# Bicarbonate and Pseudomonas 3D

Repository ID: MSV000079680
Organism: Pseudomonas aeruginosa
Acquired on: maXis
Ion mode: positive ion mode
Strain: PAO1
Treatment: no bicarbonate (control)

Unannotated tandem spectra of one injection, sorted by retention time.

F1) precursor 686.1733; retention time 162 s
masses = np.array([476.094, 477.093, 461.069, 438.659, 475.947, 384.131, 476.507, 476.160, 462.076, 373.988])
heights = np.array([100, 26, 15, 13, 12, 10, 10, 10, 9, 8])

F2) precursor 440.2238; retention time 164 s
masses = np.array([233.070, 127.087, 128.089, 234.073, 155.083, 408.927, 210.108, 189.088, 283.147, 86.059])
heights = np.array([100, 15, 12, 12, 11, 8, 7, 7, 7, 7])

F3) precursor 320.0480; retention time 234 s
masses = np.array([274.043, 193.075, 260.023, 103.023, 275.043, 159.070, 102.947, 261.039, 145.991, 161.047])
heights = np.array([100, 32, 26, 16, 16, 13, 13, 13, 12, 12])

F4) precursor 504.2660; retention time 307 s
masses = np.array([504.263, 185.101, 486.255, 162.077, 122.928, 280.084, 287.016, 349.033, 302.152, 271.096])
heights = np.array([100, 15, 15, 14, 14, 14, 13, 13, 13, 12])

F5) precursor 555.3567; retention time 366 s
masses = np.array([286.181, 270.185, 287.182, 271.185, 268.168, 208.170, 78.917, 267.179, 442.096, 160.072])
heights = np.array([100, 85, 42, 26, 25, 19, 13, 11, 11, 11])

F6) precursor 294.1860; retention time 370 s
masses = np.array([184.077, 185.081, 159.067, 172.077, 294.184, 168.083, 56.077, 186.092, 206.085, 124.056])
heights = np.array([100, 81, 80, 39, 25, 20, 14, 14, 13, 12])

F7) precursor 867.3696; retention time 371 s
masses = np.array([453.169, 454.174, 455.171, 605.545, 450.854, 629.147, 533.303, 495.233, 191.178, 104.103])
heights = np.array([100, 29, 11, 5, 5, 5, 4, 4, 4, 4])

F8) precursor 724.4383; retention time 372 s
masses = np.array([437.193, 453.164, 438.194, 439.206, 241.006, 179.066, 291.156, 182.898, 245.109, 212.078])
heights = np.array([100, 26, 15, 12, 10, 8, 8, 8, 8, 7])

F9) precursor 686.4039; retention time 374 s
masses = np.array([272.200, 270.185, 273.206, 271.189, 684.322, 422.225, 388.068, 437.189, 392.805, 507.131])
heights = np.array([100, 65, 33, 32, 31, 16, 15, 15, 14, 14])

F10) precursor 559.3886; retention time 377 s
masses = np.array([272.201, 288.195, 270.185, 289.197, 273.205, 271.189, 256.157, 274.208, 86.096, 250.101])
heights = np.array([100, 95, 33, 17, 16, 5, 5, 5, 5, 4])

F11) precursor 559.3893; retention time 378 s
masses = np.array([288.197, 272.202, 270.185, 289.197, 271.190, 125.059, 111.015, 193.165, 124.041, 357.988])
heights = np.array([100, 57, 37, 30, 12, 10, 8, 8, 8, 8])

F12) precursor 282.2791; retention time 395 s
masses = np.array([184.076, 159.066, 198.093, 186.089, 172.075, 185.085, 197.091, 186.056, 168.077, 201.121])
heights = np.array([100, 42, 37, 35, 32, 31, 27, 19, 18, 16])

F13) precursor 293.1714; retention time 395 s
masses = np.array([184.076, 210.091, 159.067, 172.076, 185.083, 160.074, 183.065, 236.107, 145.048, 168.082])
heights = np.array([100, 58, 55, 41, 41, 27, 26, 21, 16, 16])

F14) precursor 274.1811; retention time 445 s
masses = np.array([274.183, 175.062, 188.071, 186.054, 174.049, 159.069, 147.067, 255.175, 157.064, 118.060])
heights = np.array([100, 44, 25, 24, 21, 19, 17, 13, 12, 12])

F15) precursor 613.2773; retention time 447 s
masses = np.array([335.126, 301.143, 336.130, 335.220, 337.202, 333.230, 268.891, 349.724, 342.226, 327.191])
heights = np.array([100, 38, 19, 13, 13, 12, 12, 11, 11, 10])

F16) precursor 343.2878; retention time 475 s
masses = np.array([162.055, 341.267, 240.235, 106.087, 192.028, 88.077, 341.223, 303.186, 101.069, 299.174])
heights = np.array([100, 90, 65, 60, 46, 45, 40, 38, 37, 36])

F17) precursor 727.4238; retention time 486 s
masses = np.array([727.423, 435.316, 315.105, 542.488, 184.074, 543.482, 239.164, 667.488, 666.481, 589.525])
heights = np.array([100, 34, 24, 18, 18, 15, 15, 12, 12, 11])

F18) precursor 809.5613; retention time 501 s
masses = np.array([809.555, 184.073, 285.278, 545.407, 313.328, 207.999, 222.888, 111.118, 449.268, 343.220])
heights = np.array([100, 34, 16, 16, 16, 14, 14, 13, 13, 12])

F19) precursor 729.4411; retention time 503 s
masses = np.array([729.440, 437.322, 315.104, 583.383, 184.075, 531.280, 239.159, 633.461, 634.456, 361.266])
heights = np.array([100, 32, 25, 19, 16, 11, 9, 9, 9, 7])

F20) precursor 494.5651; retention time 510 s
masses = np.array([494.566, 270.314, 184.895, 195.873, 176.157, 313.176, 311.059, 167.044, 184.072, 277.147])
heights = np.array([100, 15, 10, 10, 10, 8, 8, 8, 8, 8])

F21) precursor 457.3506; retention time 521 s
masses = np.array([457.351, 173.087, 279.097, 103.136, 167.145, 97.098, 196.182, 256.265, 278.231, 371.195])
heights = np.array([100, 15, 13, 12, 11, 11, 11, 10, 10, 10])

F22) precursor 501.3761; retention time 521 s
masses = np.array([501.376, 385.278, 276.083, 349.193, 405.101, 247.114, 269.047, 119.086, 206.131, 417.298])
heights = np.array([100, 14, 14, 14, 13, 12, 12, 12, 12, 12])

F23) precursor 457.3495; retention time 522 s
masses = np.array([457.350, 136.121, 191.107, 110.074, 239.238, 286.858, 380.257, 419.103, 159.120, 171.115])
heights = np.array([100, 17, 17, 13, 12, 12, 12, 11, 11, 11])

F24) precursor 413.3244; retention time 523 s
masses = np.array([413.325, 121.096, 107.086, 175.148, 126.068, 137.130, 123.113, 192.174, 162.992, 288.236])
heights = np.array([100, 18, 15, 15, 15, 14, 14, 14, 13, 13])

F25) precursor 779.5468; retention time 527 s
masses = np.array([779.552, 184.074, 423.297, 227.179, 124.999, 499.249, 133.091, 186.073, 453.352, 478.340])
heights = np.array([100, 29, 15, 13, 12, 12, 12, 12, 11, 11])

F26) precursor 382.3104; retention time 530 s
masses = np.array([382.313, 172.076, 159.072, 228.135, 324.331, 312.230, 341.006, 254.157, 147.090, 111.038])
heights = np.array([100, 30, 17, 14, 11, 9, 8, 8, 7, 7])

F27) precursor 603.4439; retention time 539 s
masses = np.array([603.444, 601.530, 322.250, 337.269, 601.389, 293.201, 321.180, 409.265, 336.269, 310.319])
heights = np.array([100, 18, 13, 13, 12, 11, 11, 11, 11, 11])

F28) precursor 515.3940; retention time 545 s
masses = np.array([515.391, 239.240, 258.252, 128.094, 218.209, 97.100, 173.859, 513.396, 89.059, 316.266])
heights = np.array([100, 22, 19, 16, 15, 14, 13, 13, 12, 12])

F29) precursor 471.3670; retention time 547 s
masses = np.array([471.367, 469.353, 88.075, 159.118, 152.074, 328.182, 217.892, 288.115, 90.062, 214.222])
heights = np.array([100, 17, 16, 16, 15, 15, 14, 14, 14, 13])

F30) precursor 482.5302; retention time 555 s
masses = np.array([482.528, 464.523, 254.289, 258.278, 101.073, 439.124, 287.023, 226.250, 116.052, 259.281])
heights = np.array([100, 16, 15, 14, 12, 12, 11, 11, 10, 10])
